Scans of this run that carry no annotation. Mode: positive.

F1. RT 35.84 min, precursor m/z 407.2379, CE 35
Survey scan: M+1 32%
389.149/100; 371.198/51; 323.323/45; 353.279/3

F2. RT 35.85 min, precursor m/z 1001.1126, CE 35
986.815/100; 983.686/59; 989.482/39; 965.529/36; 975.270/17; 971.568/17; 973.538/17; 966.615/17; 281.114/7

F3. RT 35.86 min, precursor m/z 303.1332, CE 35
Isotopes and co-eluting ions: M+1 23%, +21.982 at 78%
285.146/100

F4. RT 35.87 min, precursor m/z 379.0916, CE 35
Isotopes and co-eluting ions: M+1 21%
190.005/100; 191.107/92; 361.082/34; 253.210/31; 362.301/31; 290.264/27; 252.073/24; 343.266/18; 254.135/15; 334.266/7; 336.880/7; 371.237/6; 344.169/5; 172.851/4; 352.291/4; 269.063/3; 258.911/3; 320.217/3

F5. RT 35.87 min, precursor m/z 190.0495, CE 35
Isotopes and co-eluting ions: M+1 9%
172.866/100; 144.941/4

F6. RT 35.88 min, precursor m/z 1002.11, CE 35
986.786/100; 983.816/94; 989.719/56; 978.918/50; 984.838/43; 965.792/25; 987.841/25; 975.720/18; 981.994/17; 981.079/15; 974.664/13; 980.050/11; 971.828/11; 972.878/9; 973.785/9; 960.740/6; 964.624/6; 978.011/5; 976.667/5; 990.438/5; 970.167/5; 957.541/4

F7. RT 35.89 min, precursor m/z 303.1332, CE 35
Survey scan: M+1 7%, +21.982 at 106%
285.137/100

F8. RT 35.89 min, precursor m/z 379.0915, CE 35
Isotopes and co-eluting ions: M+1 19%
362.271/100; 191.073/95; 189.986/91; 361.248/85; 253.113/77; 252.132/51; 254.054/43; 344.256/25; 343.073/21; 290.342/20; 259.081/20; 370.436/12; 307.005/11; 333.243/11; 201.105/10; 371.428/10; 358.338/9; 118.933/6; 214.190/6; 363.179/6; 260.151/5; 282.146/4

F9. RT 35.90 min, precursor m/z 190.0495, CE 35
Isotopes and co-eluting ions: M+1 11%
172.902/100; 145.061/4

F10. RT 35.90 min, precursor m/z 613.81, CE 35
595.250/100; 433.134/96; 596.350/75; 559.421/38; 578.300/37; 408.040/24; 585.650/22; 391.439/21; 493.258/20; 605.511/20; 598.895/20; 577.260/17; 494.280/16; 544.415/14; 551.422/13; 499.809/13; 573.619/13; 409.720/12; 473.064/12; 508.573/10; 512.513/10; 433.973/10

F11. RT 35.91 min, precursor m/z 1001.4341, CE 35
983.735/100; 986.718/76; 984.629/56; 974.287/51; 989.414/39; 968.783/23; 965.422/20; 977.028/16; 970.657/14; 987.705/12; 976.074/12; 980.413/11; 978.919/11; 981.943/10; 986.047/9

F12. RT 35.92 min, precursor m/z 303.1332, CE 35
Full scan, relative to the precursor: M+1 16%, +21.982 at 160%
285.191/100

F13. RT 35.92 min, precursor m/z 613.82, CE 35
595.282/100; 596.318/66; 586.456/45; 433.080/35; 463.513/23; 452.451/21; 602.147/21; 497.278/19; 387.441/17; 571.973/17; 263.249/15; 563.469/15; 554.255/12; 499.503/10; 424.107/9; 357.371/8; 434.322/6; 578.797/6; 459.285/6; 525.534/5; 560.301/5; 552.667/5

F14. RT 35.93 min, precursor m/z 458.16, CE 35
440.230/100; 278.079/6

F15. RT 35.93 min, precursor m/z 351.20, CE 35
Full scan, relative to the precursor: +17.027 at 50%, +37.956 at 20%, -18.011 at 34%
333.172/100; 188.958/57; 342.298/51; 307.235/48; 287.319/48; 261.779/39; 315.097/22; 191.015/20; 171.016/18; 199.134/16; 198.176/14; 281.915/12; 259.006/12; 292.239/9; 190.121/6

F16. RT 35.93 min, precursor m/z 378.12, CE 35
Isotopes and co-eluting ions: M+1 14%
252.067/100; 360.347/4; 278.297/3

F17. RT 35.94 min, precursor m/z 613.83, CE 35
595.516/100; 433.156/65; 263.205/49; 596.396/35; 537.115/25; 577.430/23; 434.117/15; 524.583/12; 569.181/11; 586.882/11; 414.331/10; 582.304/10; 451.043/9; 570.486/8; 553.337/7; 523.957/7; 503.472/6; 492.891/6; 514.766/6; 487.318/6; 604.774/5; 304.046/5

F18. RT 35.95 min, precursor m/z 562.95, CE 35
545.398/100; 544.346/68; 550.250/28; 551.072/21; 476.667/21; 495.488/16; 535.339/14; 539.144/14; 447.265/14; 472.443/12; 534.484/12; 360.089/12; 450.300/10; 197.874/10; 554.999/10; 501.382/10; 382.019/10; 553.577/9; 509.507/8; 438.173/8; 334.272/8; 344.199/7

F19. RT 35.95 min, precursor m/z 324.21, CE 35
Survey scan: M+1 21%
268.160/100; 212.216/4

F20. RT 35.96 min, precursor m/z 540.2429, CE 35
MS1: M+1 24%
523.164/100; 524.011/20; 527.580/17; 313.945/12; 481.067/9; 363.054/9; 409.115/9; 421.332/9; 460.682/8; 361.229/8; 488.012/7; 528.555/7; 513.877/7; 504.977/6; 482.210/5; 242.035/4; 457.425/4

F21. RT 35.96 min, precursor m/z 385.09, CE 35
294.914/100; 325.006/88; 367.192/74; 324.115/48; 277.095/41; 349.228/36; 258.923/11; 336.780/10; 329.303/9; 375.782/9; 341.133/8; 342.276/7; 376.802/5; 264.981/5; 319.112/4; 307.051/4; 223.139/4; 314.146/4; 304.218/3; 300.909/3; 299.323/3

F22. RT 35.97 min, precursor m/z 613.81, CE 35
595.371/100; 433.258/96; 604.176/46; 571.264/33; 350.293/31; 434.269/29; 555.398/28; 432.653/27; 423.796/24; 303.959/24; 452.269/22; 263.263/19; 596.239/16; 316.248/15; 470.308/13; 415.977/13; 334.017/13; 497.674/13; 548.083/12; 404.145/12; 492.920/11; 408.013/10

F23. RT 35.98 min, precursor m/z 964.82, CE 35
952.883/100; 934.938/49; 946.309/41; 911.875/31; 944.479/29; 783.122/9; 884.739/9; 775.921/7; 955.858/7; 875.236/7; 768.516/7; 775.019/6; 783.941/5; 536.091/5; 622.436/4; 937.803/3; 946.934/3

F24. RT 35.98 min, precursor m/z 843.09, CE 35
819.458/100; 809.706/76; 801.000/75; 824.504/42; 562.910/42; 725.539/31; 676.151/27; 386.199/20; 825.331/15; 814.952/13; 663.337/12; 780.503/12; 662.347/11; 489.054/10; 770.579/9; 807.749/8; 495.394/5

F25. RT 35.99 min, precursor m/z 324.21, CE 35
268.236/100; 288.232/4; 212.170/4

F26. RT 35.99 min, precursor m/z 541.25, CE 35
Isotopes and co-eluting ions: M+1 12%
523.342/100; 522.694/48; 506.522/25; 343.247/23; 379.413/16; 524.429/15; 413.386/13; 512.153/12; 532.350/9; 341.255/9; 482.530/9; 361.349/8; 520.232/8; 481.321/7; 180.900/7; 504.984/6; 498.464/5

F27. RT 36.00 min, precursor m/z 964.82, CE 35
946.403/100; 953.009/77; 950.800/66; 952.044/58; 950.152/46; 949.267/46; 932.203/38; 922.103/21; 910.770/19; 818.666/16; 936.637/14; 929.316/13; 770.604/13; 888.388/13; 759.173/12; 790.272/12; 780.183/11; 874.294/9; 622.249/9; 423.295/8; 424.764/7; 801.332/7

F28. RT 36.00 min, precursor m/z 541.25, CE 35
523.114/100; 361.185/34; 378.885/11; 531.982/10; 464.416/8; 524.442/7; 388.866/7; 363.162/6; 523.718/6; 303.291/6; 505.217/5; 407.056/5; 499.564/5; 495.211/4; 396.985/4; 479.908/3; 404.195/3

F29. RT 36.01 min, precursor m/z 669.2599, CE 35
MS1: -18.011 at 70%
651.229/100; 633.021/19; 505.886/15; 363.143/13; 625.378/12; 605.531/7; 517.047/7; 507.332/7; 585.455/7; 489.389/6; 628.254/6

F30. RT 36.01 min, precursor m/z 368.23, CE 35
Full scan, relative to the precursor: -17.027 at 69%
350.283/100; 216.204/51; 320.287/43; 359.891/27; 278.141/25; 180.174/15; 174.939/14; 302.224/13; 351.251/12; 308.217/11; 353.726/10; 263.865/10; 268.165/10; 316.134/10; 307.042/10; 177.016/9; 299.203/9; 296.777/9; 275.271/9; 187.785/8; 358.749/7; 269.831/7

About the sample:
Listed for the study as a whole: food metagenome, blank sample
Acquired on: LTQ-FT (Thermo Fisher Scientific)
Sample: food: Honey; organism: food metagenome
Dataset: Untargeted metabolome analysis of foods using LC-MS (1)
